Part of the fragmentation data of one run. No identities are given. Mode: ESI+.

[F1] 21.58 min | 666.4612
553.405 82
554.363 140
608.574 44
609.547 353
610.444 999
648.633 191

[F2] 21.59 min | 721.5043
98.901 96
149.191 92
168.972 97
184.073 950
238.933 124
244.810 115
274.842 85
327.065 122
349.200 102
380.316 999
439.389 294
479.191 141
495.238 499
496.244 126
551.273 114
552.312 142
566.520 313

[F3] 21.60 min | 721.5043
180.091 28
184.068 136
265.266 51
324.352 30
334.370 34
354.378 31
355.290 30
378.281 68
380.309 999
381.245 56
382.271 53
406.486 41
439.446 224
565.708 290
566.606 521
567.672 57
580.567 61
661.749 27
662.627 60
691.287 31
702.806 117
703.739 347

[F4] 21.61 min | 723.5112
367.402 77
380.262 502
381.393 612
382.423 166
393.381 74
398.412 49
439.464 93
440.373 156
451.466 49
473.439 68
486.442 113
487.566 47
567.686 66
662.938 95
663.765 236
664.585 586
678.594 56
687.685 131
690.858 45
704.651 440
705.687 999
706.586 151

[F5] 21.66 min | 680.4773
365.442 40
366.343 43
379.335 153
380.352 149
397.444 73
398.396 54
644.691 38
661.680 153
662.648 999
663.538 40

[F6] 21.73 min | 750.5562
184.073 655
200.176 299
202.094 231
236.149 392
264.708 261
324.397 285
431.954 290
460.905 252
461.833 264
470.238 296
482.387 300
486.376 619
495.235 999
498.375 792
500.392 416
525.421 260
732.627 294

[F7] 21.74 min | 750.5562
184.017 52
394.278 61
470.334 58
480.498 35
482.342 82
486.359 130
488.496 52
498.375 133
500.462 90
581.634 56
607.455 52
609.629 202
625.602 128
663.388 795
690.432 37
692.570 64
704.940 33
714.647 64
722.543 48
731.789 72
732.689 999
733.759 70

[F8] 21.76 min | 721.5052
184.025 153
359.176 34
378.379 40
380.344 770
381.336 71
423.407 34
439.418 116
465.301 33
551.738 38
565.576 437
566.585 999
579.617 58
580.654 273
653.511 62
661.617 72
665.510 43
684.703 39
685.571 61
689.613 77
702.688 241
703.658 634
704.411 65

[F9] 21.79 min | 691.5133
150.042 119
151.002 999
164.098 53
523.462 186
549.650 31
550.693 333
672.714 77
673.649 174

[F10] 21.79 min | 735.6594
116.070 36
184.073 129
185.077 12
366.300 34
378.299 6
380.316 6
394.331 200
406.331 10
412.340 11
425.372 7
453.404 49
580.538 8
735.660 999

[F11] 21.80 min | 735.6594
184.029 239
185.089 26
366.361 167
378.394 29
380.449 32
394.368 999
395.375 108
406.405 52
412.399 59
425.439 32
453.466 222
454.449 30
579.644 223
580.648 729
594.654 28
676.710 46
716.745 69
717.762 168

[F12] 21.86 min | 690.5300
163.992 999
549.515 73
672.631 60

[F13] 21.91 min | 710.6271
366.421 21
486.479 147
488.472 999
489.477 81
665.534 22
691.747 36
692.723 224

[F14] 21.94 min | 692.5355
164.093 211
165.084 8
165.097 57
692.535 999

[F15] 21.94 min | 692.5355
164.042 999
165.021 344
674.705 45

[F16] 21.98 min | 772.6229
184.007 750
617.576 999
753.851 24
754.700 76

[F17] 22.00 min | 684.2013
147.065 109
149.045 127
207.032 120
221.084 401
223.063 52
225.042 134
239.094 73
266.998 79
281.050 175
285.009 65
295.102 49
299.061 63
341.017 999
355.069 693
359.027 390
400.984 119
415.036 30
429.088 646
475.002 67
489.054 40
665.589 41
666.593 75

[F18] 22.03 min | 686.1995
147.065 240
149.045 287
207.032 218
221.084 583
222.084 153
223.079 194
225.043 209
266.999 153
281.050 219
341.017 921
342.018 524
343.015 999
355.069 486
356.070 281
357.067 539
359.028 362
360.028 210
361.026 385
402.982 177
429.087 185
430.089 150
431.086 392

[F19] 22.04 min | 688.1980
147.065 200
149.045 203
221.084 351
222.085 178
223.080 323
283.048 165
341.017 320
342.017 374
343.015 999
344.015 416
345.012 421
355.070 160
356.070 190
357.067 533
358.067 229
359.062 215
361.026 374
362.026 165
363.023 161
431.085 293
432.087 145
433.083 223

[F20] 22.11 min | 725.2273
366.275 185
367.291 187
394.324 256
395.340 309
396.413 70
425.384 49
426.376 60
428.310 45
429.373 37
453.434 43
454.402 59
474.487 39
500.440 79
544.645 33
665.651 48
666.695 70
688.674 136
689.708 61
696.658 37
697.760 33
706.669 999
707.624 605

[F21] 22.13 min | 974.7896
111.044 14
115.075 14
143.070 58
144.074 11
974.789 999

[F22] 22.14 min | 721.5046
380.338 313
381.431 29
406.332 61
409.415 42
439.388 134
465.318 31
565.536 57
566.605 58
579.645 348
580.558 999
581.271 80
637.558 38
653.324 43
661.847 29
662.594 37
663.530 57
665.548 42
685.569 88
689.483 52
702.681 501
703.669 845
704.701 64

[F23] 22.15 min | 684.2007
147.065 120
149.045 151
207.032 133
221.084 389
223.063 51
225.043 147
239.094 65
266.999 112
281.050 170
285.009 90
295.103 27
299.061 65
324.986 20
341.017 999
355.069 534
359.028 383
400.984 136
415.036 28
418.995 23
429.088 311
475.003 48

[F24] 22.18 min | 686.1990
147.065 225
149.045 307
207.032 240
221.084 653
222.084 145
223.080 213
225.043 218
266.999 133
281.051 189
341.017 942
342.018 523
343.015 999
355.069 514
356.070 295
357.067 503
359.028 394
360.028 203
361.025 390
402.982 203
429.087 232
430.089 150
431.086 428

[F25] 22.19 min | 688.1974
149.045 301
207.032 199
221.085 338
222.084 160
223.080 453
341.016 406
342.018 303
343.015 999
344.015 437
345.013 554
355.069 152
356.069 192
357.067 609
358.067 287
359.061 245
360.028 208
361.026 446
362.025 240
363.025 170
431.087 265
432.082 182
433.084 262

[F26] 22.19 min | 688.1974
223.108 32
297.065 26
341.027 55
341.993 49
342.968 149
344.066 93
345.057 60
354.980 67
356.030 74
357.099 182
358.029 74
359.013 91
429.073 160
430.065 221
431.046 999
432.035 583
433.058 873
448.210 27
449.154 40
645.683 44
669.569 324
670.640 205

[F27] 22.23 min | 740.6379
363.258 25
378.254 86
470.436 358
471.426 50
488.415 994
489.403 125
501.414 29
721.806 31
722.699 76
740.644 999

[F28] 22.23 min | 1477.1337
955.981 50
973.973 63
991.951 166
1006.037 135
1023.927 303
1037.995 267
1055.920 768
1069.973 275
1087.946 999
1102.060 140
1120.090 262
1154.075 64
1180.068 56
1186.003 105
1198.041 46
1204.184 66
1212.087 57
1230.160 74
1301.242 136
1302.225 114
1442.076 59
1459.311 41

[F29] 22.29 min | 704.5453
164.054 999
541.484 26
563.566 256
685.775 20
686.658 53

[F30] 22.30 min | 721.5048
352.158 55
380.307 344
381.376 57
406.352 53
409.315 212
425.383 55
439.482 77
566.761 59
579.673 156
580.557 845
581.292 47
619.334 75
653.479 138
662.670 49
663.630 72
684.856 52
685.749 79
688.688 44
692.549 46
702.784 737
703.683 999
704.633 115

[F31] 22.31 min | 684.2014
147.065 134
149.045 158
207.032 129
221.084 400
223.063 47
225.043 142
239.094 73
266.999 109
281.050 167
285.009 84
295.103 25
299.061 66
341.017 999
355.069 524
359.028 368
400.984 127
415.037 26
429.088 310
475.002 60
648.588 26
665.604 26
666.602 52

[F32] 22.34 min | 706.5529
104.107 24
164.093 484
165.097 128
184.073 31
706.548 999

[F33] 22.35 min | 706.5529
164.063 999
165.048 319
542.565 21
687.672 29
688.736 49

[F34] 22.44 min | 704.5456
164.006 999
165.077 46
563.630 290
685.820 25
686.703 59

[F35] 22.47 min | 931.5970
579.270 21
593.276 536
621.273 183
652.287 402
653.296 999
654.305 37
857.555 39
931.593 269

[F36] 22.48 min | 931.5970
593.365 241
594.346 24
621.359 27
652.565 121
653.373 999
654.370 87
857.657 139
871.704 47
899.612 181

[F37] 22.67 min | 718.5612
151.148 9
164.093 450
718.563 999

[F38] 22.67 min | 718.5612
164.043 370
577.580 999
699.674 65
700.693 98

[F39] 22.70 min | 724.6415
380.350 44
486.484 62
488.479 999
489.458 142
705.717 21
706.714 58

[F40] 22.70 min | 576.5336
237.175 24
239.223 40
245.201 43
263.187 76
270.283 90
289.241 38
295.222 133
306.268 406
307.221 103
313.275 85
319.271 143
320.323 54
322.293 25
324.273 999
338.269 174
340.353 38
501.500 25
502.504 26
540.577 39
557.666 92
558.535 419
559.538 63

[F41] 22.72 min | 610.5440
95.085 22
262.252 21
264.268 22
266.283 25
272.258 100
282.278 33
284.294 30
298.274 21
300.288 21
320.330 152
334.346 31
338.341 211
352.356 41
574.554 109
578.549 105
592.564 999

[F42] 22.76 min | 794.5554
164.026 999
368.249 60
378.281 47
379.427 27
498.496 36
512.447 37
515.369 28
516.427 63
527.533 36
528.372 56
542.538 37
631.580 44
653.578 22
692.673 65
734.766 25
758.767 48
776.667 759
777.754 21

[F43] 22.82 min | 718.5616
164.078 313
577.633 999
658.581 27
682.757 21
699.736 65
700.704 147
701.725 25

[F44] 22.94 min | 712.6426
460.462 76
474.493 54
488.499 999
489.444 139
694.724 37

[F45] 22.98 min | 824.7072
109.102 24
146.982 25
168.078 83
184.073 999
312.325 31
619.576 20
641.544 25
788.754 28
806.615 67
806.766 83

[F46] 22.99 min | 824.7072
184.066 38
662.693 28
765.687 53
766.759 28
788.783 126
792.858 28
796.640 26
806.765 999
807.627 67

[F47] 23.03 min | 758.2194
147.065 271
149.045 341
207.032 132
221.084 427
223.063 34
225.043 150
239.094 74
266.999 77
281.050 999
285.009 63
295.103 28
299.061 385
326.965 133
341.017 710
344.976 85
355.069 365
359.028 277
400.984 43
415.036 471
429.088 160
475.002 52
503.107 34

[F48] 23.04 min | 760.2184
147.065 458
149.044 575
184.073 194
207.032 164
221.084 571
225.043 185
281.050 999
282.051 427
283.047 515
299.061 418
301.058 189
341.017 589
342.017 314
343.015 470
355.069 292
356.069 165
357.067 250
359.027 230
361.025 193
415.035 314
416.036 198
417.034 408

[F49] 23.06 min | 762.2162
147.065 183
149.045 209
151.041 87
184.073 999
221.084 196
223.081 140
281.050 327
282.051 189
283.047 354
284.048 100
299.062 80
301.058 139
341.017 130
342.018 120
343.015 276
344.015 109
345.012 91
357.066 143
361.025 100
417.034 166
418.033 86
419.032 124

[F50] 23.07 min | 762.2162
184.020 583
281.019 591
282.024 483
282.986 903
284.083 345
284.998 147
299.009 102
300.989 98
342.997 178
357.115 161
429.133 155
430.153 191
431.101 711
432.180 300
433.047 304
503.133 130
504.256 233
505.109 847
506.153 530
507.112 999
743.702 240
744.890 263

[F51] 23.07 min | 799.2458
184.062 160
521.389 35
559.460 34
579.624 37
619.582 44
621.578 52
636.622 79
637.760 62
657.759 49
658.930 46
674.571 51
675.550 104
711.457 40
753.871 50
757.757 83
762.738 46
763.762 73
771.460 59
780.778 602
781.733 999
782.599 57
790.229 46

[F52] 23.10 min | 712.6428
488.506 999
489.476 142
693.709 70
694.734 133

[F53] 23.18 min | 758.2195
147.065 269
149.045 324
184.073 37
207.032 130
221.084 446
225.043 139
239.094 73
266.998 80
281.050 999
285.009 56
299.061 390
326.965 131
341.017 702
344.975 81
355.069 370
359.028 269
400.984 41
415.036 470
429.088 152
475.002 52
503.106 34
518.430 37

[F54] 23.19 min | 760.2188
147.065 440
149.044 531
184.073 599
207.032 190
221.084 592
225.042 206
281.050 999
282.051 414
283.047 566
299.061 419
301.058 195
341.017 596
342.017 286
343.014 469
355.069 309
356.070 151
357.067 299
359.028 233
361.025 245
415.036 247
416.035 179
417.034 404

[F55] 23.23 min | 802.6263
184.024 999
640.659 408
715.749 24
784.702 195

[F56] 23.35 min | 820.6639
259.186 43
276.211 45
382.404 25
420.495 21
478.451 54
628.769 28
640.636 999
642.667 143
658.633 321
802.742 87

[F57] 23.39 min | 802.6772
184.038 999
524.310 34
622.808 25
633.728 27
640.653 535
658.435 21
715.725 24
766.709 62
767.839 26
770.719 22
774.523 47
784.772 722
785.829 80

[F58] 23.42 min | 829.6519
124.999 23
184.073 999
185.077 100
411.362 122
429.372 189
517.260 71
534.262 89
535.269 246
550.259 53
551.265 214
801.565 31
811.539 26

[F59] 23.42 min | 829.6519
183.980 60
401.277 23
411.348 869
429.360 999
517.268 47
534.275 34
535.308 162
547.425 24
551.314 174
565.511 26
667.798 29
793.774 27
801.765 23
811.650 287
812.634 55

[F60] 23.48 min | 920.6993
123.117 26
149.133 32
184.073 87
519.227 32
520.231 39
535.278 26
554.437 25
635.289 32
636.290 61
652.281 41
665.521 29
667.140 27
765.982 24
798.986 24
836.691 26
884.674 64
902.692 999
920.697 651

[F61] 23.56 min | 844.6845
93.075 25
101.879 28
159.828 26
184.073 999
185.077 162
303.306 31
442.158 31
449.228 29
521.252 36
523.269 424
537.253 53
539.265 316
549.248 213
566.249 239
567.259 961
662.556 28
664.625 120
676.023 31
682.604 40
799.734 28
827.547 130
844.676 93

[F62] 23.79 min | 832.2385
147.065 178
149.045 215
184.073 120
207.032 102
221.084 508
225.043 109
239.094 90
266.999 167
281.051 578
285.009 136
299.061 218
326.965 93
341.017 324
344.976 48
355.069 999
359.028 119
400.984 136
415.036 205
418.995 20
429.087 49

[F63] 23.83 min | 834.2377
147.065 263
149.045 317
207.032 136
221.084 692
222.084 173
223.080 135
225.043 131
266.998 177
281.050 597
282.051 208
283.048 225
285.008 128
299.061 265
341.017 250
342.018 131
343.015 180
355.069 999
356.069 489
357.067 665
400.984 114
415.036 157
417.034 183

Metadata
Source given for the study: soil microbial community
Acquired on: LTQ Orbitrap Velos Pro
Time: 30 min after wet-up
Method: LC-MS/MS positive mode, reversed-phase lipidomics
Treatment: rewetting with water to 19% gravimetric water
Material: arid grassland soil
Study: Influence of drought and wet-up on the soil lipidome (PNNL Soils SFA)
